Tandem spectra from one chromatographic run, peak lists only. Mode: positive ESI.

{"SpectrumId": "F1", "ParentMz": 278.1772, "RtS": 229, "data": {"91.0240": 0.46, "105.0417": 0.52, "117.0430": 0.65, "155.0626": 0.41, "179.0646": 0.40, "191.0659": 1.00, "203.0677": 0.33, "205.0830": 0.53, "218.0918": 0.67, "233.1165": 0.67}}

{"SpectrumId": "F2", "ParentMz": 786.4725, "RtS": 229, "data": {"86.0655": 0.49, "183.1296": 0.46, "189.0683": 0.32, "211.1265": 0.57, "231.1543": 1.00, "393.2419": 0.42, "421.2381": 0.30, "441.3024": 0.53, "478.2611": 0.37, "566.3160": 0.28}}

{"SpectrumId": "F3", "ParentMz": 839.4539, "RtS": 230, "data": {"169.1124": 0.21, "227.0864": 0.25, "381.2058": 0.37, "409.2019": 0.90, "480.2780": 0.24, "489.2344": 0.29, "508.2735": 1.00, "509.2769": 0.29, "583.3228": 0.55, "607.3444": 0.38}}

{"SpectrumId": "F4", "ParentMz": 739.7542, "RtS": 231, "data": {"150.0350": 0.31, "189.0675": 0.54, "199.0896": 0.26, "227.0869": 0.57, "263.1272": 0.46, "342.1729": 0.30, "455.2604": 0.33, "489.2328": 0.29, "583.3223": 1.00, "584.3248": 0.34}}

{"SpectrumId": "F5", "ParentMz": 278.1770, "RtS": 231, "data": {"91.0240": 0.45, "105.0413": 0.59, "117.0426": 0.69, "178.0577": 0.45, "179.0647": 0.46, "191.0663": 1.00, "205.0839": 0.61, "218.0920": 0.75, "233.1152": 0.88, "251.0667": 0.70}}

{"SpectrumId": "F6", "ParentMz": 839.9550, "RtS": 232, "data": {"169.1123": 0.31, "227.0862": 0.29, "381.2067": 0.41, "409.2017": 1.00, "480.2773": 0.29, "489.2324": 0.32, "508.2734": 0.97, "509.2755": 0.30, "583.3213": 0.48, "607.3447": 0.40}}

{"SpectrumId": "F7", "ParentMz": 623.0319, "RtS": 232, "data": {"189.0678": 0.24, "393.9633": 0.23, "413.9700": 0.13, "415.9667": 0.14, "455.9823": 0.18, "475.9896": 0.21, "477.9847": 0.39, "540.0035": 1.00, "558.0151": 0.33, "623.0313": 0.95}}

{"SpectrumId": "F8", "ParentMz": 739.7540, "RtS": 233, "data": {"70.0317": 0.32, "86.0660": 0.37, "150.0355": 0.35, "189.0676": 1.00, "211.1267": 0.37, "227.0869": 0.65, "263.1270": 0.49, "583.3218": 0.68, "718.3625": 0.43, "718.8641": 0.36}}

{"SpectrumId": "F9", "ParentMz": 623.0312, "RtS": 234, "data": {"189.0677": 0.17, "393.9634": 0.25, "413.9709": 0.15, "415.9666": 0.13, "455.9823": 0.20, "475.9897": 0.23, "477.9849": 0.39, "540.0034": 1.00, "558.0151": 0.31, "623.0312": 0.80}}

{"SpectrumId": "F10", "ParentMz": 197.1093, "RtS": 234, "data": {"70.0321": 0.30, "72.0476": 0.09, "98.0306": 0.50, "98.9474": 0.16, "124.0869": 0.31, "153.0440": 0.15, "154.0512": 1.00, "155.0537": 0.08, "169.1110": 0.23, "197.1096": 0.41}}

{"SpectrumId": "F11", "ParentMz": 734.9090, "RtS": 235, "data": {"70.0323": 0.08, "86.0653": 0.12, "120.0542": 0.10, "171.0558": 0.09, "189.0674": 1.00, "190.0714": 0.08, "229.1382": 0.08, "263.1266": 0.13, "622.0294": 0.07, "644.0129": 0.15}}

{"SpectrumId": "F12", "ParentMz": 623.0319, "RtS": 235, "data": {"331.9438": 0.13, "393.9640": 0.24, "413.9706": 0.14, "415.9672": 0.13, "455.9825": 0.20, "475.9897": 0.25, "477.9854": 0.39, "540.0034": 1.00, "558.0155": 0.31, "623.0317": 0.93}}

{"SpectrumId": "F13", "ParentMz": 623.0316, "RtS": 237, "data": {"189.0675": 0.23, "393.9639": 0.24, "413.9700": 0.16, "415.9659": 0.14, "455.9825": 0.21, "475.9904": 0.24, "477.9855": 0.39, "540.0035": 1.00, "558.0144": 0.35, "623.0320": 0.95}}

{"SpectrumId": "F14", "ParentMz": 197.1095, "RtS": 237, "data": {"70.0312": 0.25, "98.0306": 0.35, "98.9455": 0.13, "112.0008": 0.09, "124.0858": 0.36, "141.1140": 0.10, "153.0442": 0.20, "154.0515": 1.00, "169.1121": 0.34, "197.1099": 0.38}}

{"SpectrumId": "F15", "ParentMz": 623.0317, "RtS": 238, "data": {"189.0674": 0.13, "393.9638": 0.24, "413.9706": 0.15, "415.9666": 0.14, "455.9822": 0.21, "475.9895": 0.23, "477.9853": 0.36, "540.0038": 1.00, "558.0151": 0.31, "623.0315": 0.87}}

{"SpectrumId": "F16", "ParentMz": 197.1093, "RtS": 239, "data": {"70.0315": 0.53, "98.0309": 0.58, "98.9467": 0.20, "124.0855": 0.58, "137.0473": 0.20, "141.1148": 0.21, "153.0426": 0.15, "154.0513": 1.00, "169.1118": 0.36, "197.1085": 0.50}}

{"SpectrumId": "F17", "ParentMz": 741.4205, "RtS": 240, "data": {"227.1013": 0.11, "255.0986": 0.53, "256.1015": 0.09, "283.0949": 1.00, "284.0989": 0.16, "380.1529": 0.88, "381.1563": 0.22, "465.2448": 0.09, "493.2400": 0.22, "494.2430": 0.08}}

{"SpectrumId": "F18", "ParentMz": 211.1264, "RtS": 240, "data": {"70.0316": 0.68, "86.0650": 0.34, "98.0313": 0.58, "114.0645": 0.56, "138.1031": 0.84, "154.0511": 0.71, "169.0556": 0.34, "183.1303": 0.39, "193.0563": 0.25, "211.1270": 1.00}}

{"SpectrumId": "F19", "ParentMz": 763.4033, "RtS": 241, "data": {"189.0678": 0.09, "283.0953": 0.10, "380.1528": 0.07, "463.2845": 0.22, "646.3205": 0.07, "664.3319": 0.17, "665.3370": 0.07, "745.3936": 0.12, "746.3931": 0.06, "763.4011": 1.00}}

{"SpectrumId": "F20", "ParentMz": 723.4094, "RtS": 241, "data": {"70.0312": 0.24, "86.0648": 0.27, "120.0547": 0.27, "129.0770": 0.27, "155.0592": 0.20, "189.0672": 0.71, "227.1001": 0.23, "255.0994": 0.68, "283.0949": 1.00, "380.1523": 0.78}}

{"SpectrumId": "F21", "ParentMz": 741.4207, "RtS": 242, "data": {"227.1012": 0.12, "255.0984": 0.53, "256.1006": 0.10, "283.0952": 1.00, "284.0979": 0.18, "380.1524": 0.80, "381.1557": 0.21, "465.2447": 0.08, "493.2415": 0.17, "494.2450": 0.06}}

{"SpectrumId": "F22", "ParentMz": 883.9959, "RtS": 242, "data": {"86.0653": 0.51, "120.0534": 0.46, "186.1033": 0.28, "189.0677": 0.26, "328.1767": 1.00, "370.1662": 0.59, "427.2497": 0.26, "668.3779": 0.43, "781.4630": 0.26, "883.9904": 0.29}}

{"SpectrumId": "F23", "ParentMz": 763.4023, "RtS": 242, "data": {"86.0651": 0.29, "120.0549": 0.23, "127.0609": 0.18, "129.0789": 0.16, "171.0548": 0.23, "189.0676": 0.42, "229.1383": 0.21, "463.2847": 0.20, "664.3371": 0.16, "763.4025": 1.00}}

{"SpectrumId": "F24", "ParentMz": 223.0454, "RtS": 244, "data": {"169.0148": 0.13, "190.9816": 0.52, "191.9808": 0.13, "192.9781": 0.06, "207.0139": 0.68, "208.0142": 0.07, "208.9932": 1.00, "209.9951": 0.18, "210.9922": 0.13, "214.9662": 0.08}}

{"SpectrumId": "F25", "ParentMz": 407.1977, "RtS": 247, "data": {"70.0312": 0.05, "110.0427": 0.06, "120.0533": 0.12, "129.0773": 0.04, "136.0536": 0.03, "197.1089": 0.05, "211.1258": 0.04, "351.1314": 0.21, "352.1325": 0.03, "407.1977": 1.00}}

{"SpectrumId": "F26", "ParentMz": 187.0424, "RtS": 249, "data": {"98.9473": 0.10, "100.9616": 0.14, "121.0061": 0.12, "124.9647": 1.00, "130.9762": 0.16, "142.9780": 0.86, "144.9921": 0.13, "148.9877": 0.15, "160.9905": 0.88, "179.0024": 0.62}}

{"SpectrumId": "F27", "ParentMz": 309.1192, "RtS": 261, "data": {"111.0175": 0.11, "130.9751": 0.09, "135.0211": 0.09, "148.9903": 0.08, "153.0292": 0.17, "181.1006": 0.10, "191.0884": 0.15, "209.0985": 1.00, "237.0970": 0.24, "309.1198": 0.35}}

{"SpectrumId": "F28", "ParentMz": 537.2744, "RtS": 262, "data": {"70.0326": 0.38, "115.0583": 0.22, "120.0545": 0.30, "129.0748": 0.44, "136.0511": 0.27, "169.1115": 0.20, "226.1377": 0.22, "245.1127": 0.24, "263.1250": 1.00, "264.1275": 0.19}}

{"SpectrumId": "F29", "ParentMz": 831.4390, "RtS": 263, "data": {"129.0757": 0.27, "231.0636": 1.00, "302.1051": 0.42, "333.1816": 0.63, "341.1735": 0.29, "399.1255": 0.23, "417.1375": 0.93, "418.1414": 0.21, "530.2258": 0.71, "643.3096": 0.30}}

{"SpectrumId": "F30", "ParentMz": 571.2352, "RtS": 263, "data": {"70.0318": 0.25, "129.0782": 0.25, "195.0437": 0.18, "281.0854": 0.26, "295.1025": 0.66, "299.0990": 0.43, "381.1438": 0.35, "385.1386": 0.27, "467.1812": 0.30, "571.2338": 1.00}}

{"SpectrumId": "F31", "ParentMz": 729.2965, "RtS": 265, "data": {"129.0762": 0.16, "130.9757": 0.16, "281.0866": 0.22, "367.1277": 0.31, "385.1370": 0.16, "453.1687": 0.26, "471.1825": 0.17, "539.2034": 0.16, "622.0261": 0.31, "729.2984": 1.00}}

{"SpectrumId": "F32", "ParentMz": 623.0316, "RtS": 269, "data": {"331.9442": 0.13, "393.9636": 0.22, "413.9708": 0.16, "415.9664": 0.14, "455.9830": 0.20, "475.9892": 0.23, "477.9849": 0.40, "540.0041": 1.00, "558.0142": 0.34, "623.0312": 0.93}}

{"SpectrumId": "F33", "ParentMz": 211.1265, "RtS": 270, "data": {"70.0315": 0.57, "86.0650": 0.34, "98.0309": 0.67, "114.0651": 0.20, "138.1033": 0.47, "153.0419": 0.11, "154.0506": 1.00, "155.1319": 0.11, "183.1292": 0.32, "211.1273": 0.64}}

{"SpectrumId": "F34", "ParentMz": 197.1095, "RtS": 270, "data": {"70.0321": 0.50, "98.0312": 0.79, "100.0455": 0.10, "124.0858": 0.38, "141.1153": 0.09, "153.0441": 0.15, "154.0515": 1.00, "155.0551": 0.09, "169.1128": 0.27, "197.1089": 0.51}}

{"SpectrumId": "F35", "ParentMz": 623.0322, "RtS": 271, "data": {"331.9433": 0.14, "393.9628": 0.24, "413.9704": 0.15, "415.9655": 0.13, "455.9826": 0.21, "475.9894": 0.24, "477.9850": 0.38, "540.0033": 1.00, "558.0148": 0.33, "623.0311": 0.90}}

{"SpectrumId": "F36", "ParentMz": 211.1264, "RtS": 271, "data": {"70.0317": 0.54, "86.0654": 0.37, "98.0310": 0.84, "110.0334": 0.12, "114.0638": 0.33, "138.1036": 0.76, "154.0507": 0.86, "155.1319": 0.18, "183.1283": 0.49, "211.1268": 1.00}}

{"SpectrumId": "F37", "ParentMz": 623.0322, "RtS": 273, "data": {"331.9438": 0.11, "393.9633": 0.20, "413.9711": 0.14, "415.9660": 0.13, "455.9818": 0.18, "475.9893": 0.22, "477.9852": 0.36, "540.0038": 1.00, "558.0150": 0.29, "623.0314": 0.86}}

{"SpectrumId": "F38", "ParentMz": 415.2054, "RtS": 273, "data": {"84.0503": 0.02, "91.0233": 0.05, "107.0577": 0.14, "115.0279": 0.02, "119.0588": 1.00, "120.0620": 0.11, "133.0399": 0.02, "135.0555": 0.14, "136.0549": 0.03}}

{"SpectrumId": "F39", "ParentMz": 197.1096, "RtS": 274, "data": {"70.0315": 0.35, "95.0198": 0.22, "98.0306": 0.47, "100.0480": 0.13, "121.0019": 0.31, "124.0860": 0.41, "141.1141": 0.15, "154.0513": 1.00, "169.1122": 0.22, "197.1087": 0.41}}

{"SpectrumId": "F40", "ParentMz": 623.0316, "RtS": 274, "data": {"331.9438": 0.14, "393.9639": 0.23, "413.9702": 0.14, "415.9660": 0.13, "455.9816": 0.21, "475.9902": 0.23, "477.9846": 0.36, "540.0034": 1.00, "558.0144": 0.32, "623.0310": 0.87}}

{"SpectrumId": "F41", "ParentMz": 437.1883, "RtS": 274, "data": {"110.0428": 0.01, "120.0548": 0.01, "129.0769": 0.01, "229.1412": 0.01, "303.1097": 0.02, "397.1736": 0.13, "398.1765": 0.02, "399.1777": 0.01, "415.1860": 0.03, "437.1873": 1.00}}

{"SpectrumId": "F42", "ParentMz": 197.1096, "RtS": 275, "data": {"70.0317": 0.28, "95.0193": 0.26, "98.0314": 0.49, "121.0014": 0.25, "124.0854": 0.58, "141.1141": 0.17, "153.0429": 0.22, "154.0509": 1.00, "169.1120": 0.19, "197.1100": 0.24}}

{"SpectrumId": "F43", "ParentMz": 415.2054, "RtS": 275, "data": {"91.0240": 0.06, "107.0577": 0.09, "110.0435": 0.03, "119.0591": 1.00, "120.0620": 0.17, "133.0390": 0.04, "135.0552": 0.16, "142.0146": 0.04, "148.9913": 0.03, "375.1891": 0.03}}

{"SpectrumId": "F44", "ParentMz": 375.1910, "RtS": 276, "data": {"154.9935": 0.06, "179.0322": 0.11, "211.0608": 0.19, "302.1225": 0.07, "319.1260": 0.12, "343.1634": 0.72, "344.1665": 0.22, "358.1878": 1.00, "359.1903": 0.28, "375.1905": 0.94}}

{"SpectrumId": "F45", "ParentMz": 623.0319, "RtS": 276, "data": {"331.9428": 0.11, "393.9636": 0.21, "413.9711": 0.13, "415.9668": 0.13, "455.9824": 0.18, "475.9902": 0.20, "477.9854": 0.38, "540.0035": 1.00, "558.0152": 0.31, "623.0316": 0.93}}

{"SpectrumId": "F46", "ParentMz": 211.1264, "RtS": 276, "data": {"70.0319": 0.68, "72.0110": 0.19, "86.0661": 0.22, "98.0310": 0.91, "114.0639": 0.37, "138.1034": 0.63, "154.0509": 1.00, "155.1309": 0.21, "183.1291": 0.42, "211.1269": 0.75}}

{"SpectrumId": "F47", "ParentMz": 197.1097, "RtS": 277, "data": {"70.0316": 0.34, "72.0481": 0.18, "95.0193": 0.19, "98.0308": 0.61, "121.0027": 0.23, "124.0863": 0.40, "153.0439": 0.18, "154.0509": 1.00, "169.1123": 0.31, "197.1108": 0.30}}

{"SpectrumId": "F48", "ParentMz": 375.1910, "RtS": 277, "data": {"179.0319": 0.10, "211.0610": 0.19, "302.1215": 0.07, "319.1253": 0.11, "343.1632": 0.73, "344.1666": 0.21, "358.1874": 1.00, "359.1909": 0.29, "360.1866": 0.08, "375.1908": 0.93}}

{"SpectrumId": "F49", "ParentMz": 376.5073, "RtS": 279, "data": {"130.9762": 0.25, "148.9897": 0.16, "167.0018": 0.10, "211.0604": 0.17, "223.0319": 0.17, "319.1268": 0.19, "343.1621": 0.39, "344.1630": 0.10, "358.1876": 1.00, "359.1877": 0.13}}

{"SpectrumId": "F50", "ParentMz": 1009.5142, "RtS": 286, "data": {"212.0855": 0.20, "230.0617": 0.04, "247.0893": 0.10, "326.1393": 0.04, "327.1202": 0.21, "344.1468": 1.00, "345.1507": 0.17, "378.0890": 0.09, "525.1593": 0.08, "644.2621": 0.08}}

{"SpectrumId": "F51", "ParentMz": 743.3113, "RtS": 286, "data": {"281.0874": 0.31, "367.1290": 0.21, "381.1434": 0.17, "385.1375": 0.15, "467.1832": 0.24, "471.1785": 0.24, "553.2201": 0.20, "557.2204": 0.18, "639.2629": 0.14, "743.3107": 1.00}}

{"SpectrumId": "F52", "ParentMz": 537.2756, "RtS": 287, "data": {"70.0316": 0.11, "120.0535": 0.09, "129.0772": 0.12, "169.1118": 0.09, "263.1258": 0.19, "443.1744": 0.11, "461.1828": 1.00, "462.1875": 0.24, "479.1961": 0.30, "480.1949": 0.08}}

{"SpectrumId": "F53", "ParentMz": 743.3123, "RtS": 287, "data": {"281.0880": 0.16, "295.1046": 0.20, "367.1287": 0.16, "381.1416": 0.24, "385.1386": 0.22, "467.1832": 0.18, "471.1801": 0.15, "553.2247": 0.17, "622.0239": 0.14, "743.3127": 1.00}}

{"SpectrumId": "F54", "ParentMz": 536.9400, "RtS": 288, "data": {"70.0321": 0.11, "129.0774": 0.10, "136.0507": 0.08, "169.1121": 0.10, "226.1372": 0.09, "263.1246": 0.34, "443.1740": 0.22, "461.1829": 1.00, "462.1873": 0.15, "479.1948": 0.23}}

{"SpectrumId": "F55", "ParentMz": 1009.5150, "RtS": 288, "data": {"189.0687": 0.08, "212.0865": 0.20, "247.0903": 0.08, "327.1215": 0.12, "328.1221": 0.08, "344.1453": 1.00, "345.1469": 0.14, "378.0901": 0.10, "525.1597": 0.10, "644.2699": 0.10}}

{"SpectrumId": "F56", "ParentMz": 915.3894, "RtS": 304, "data": {"150.9856": 0.10, "381.1475": 0.06, "453.1724": 0.05, "467.1837": 0.10, "553.2242": 0.10, "557.2352": 0.07, "639.2711": 0.05, "643.2516": 0.05, "725.3019": 0.07, "915.3879": 1.00}}

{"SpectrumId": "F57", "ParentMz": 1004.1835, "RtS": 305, "data": {"212.0849": 0.17, "247.0881": 0.10, "326.1360": 0.05, "327.1198": 0.19, "344.1468": 1.00, "345.1500": 0.15, "362.0963": 0.07, "509.1697": 0.12, "608.2378": 0.08, "644.2608": 0.08}}

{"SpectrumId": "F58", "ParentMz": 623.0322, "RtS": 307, "data": {"331.9437": 0.15, "393.9635": 0.23, "413.9708": 0.15, "415.9665": 0.14, "455.9829": 0.20, "475.9902": 0.24, "477.9854": 0.38, "540.0041": 1.00, "558.0150": 0.32, "623.0322": 0.75}}

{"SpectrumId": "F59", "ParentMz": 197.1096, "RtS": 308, "data": {"70.0328": 0.29, "72.0465": 0.10, "98.0308": 0.73, "100.0479": 0.10, "124.0857": 0.46, "141.1136": 0.24, "153.0426": 0.19, "154.0506": 1.00, "169.1119": 0.46, "197.1095": 0.38}}

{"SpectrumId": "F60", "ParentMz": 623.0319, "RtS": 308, "data": {"331.9443": 0.14, "393.9636": 0.25, "413.9719": 0.14, "415.9657": 0.12, "455.9828": 0.21, "475.9905": 0.23, "477.9852": 0.41, "540.0040": 1.00, "558.0153": 0.33, "623.0317": 0.81}}

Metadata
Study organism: Skin microbe isolates
Mass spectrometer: impact HD
Study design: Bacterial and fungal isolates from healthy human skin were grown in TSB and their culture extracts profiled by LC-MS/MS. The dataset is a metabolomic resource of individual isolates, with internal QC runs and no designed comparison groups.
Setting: human skin isolate
Medium: TSB
Extract: SPE HLB, 100% MeOH elution
Material: culture extract of skin isolate
Title: Human Skin Microbiome Isolates
MassIVE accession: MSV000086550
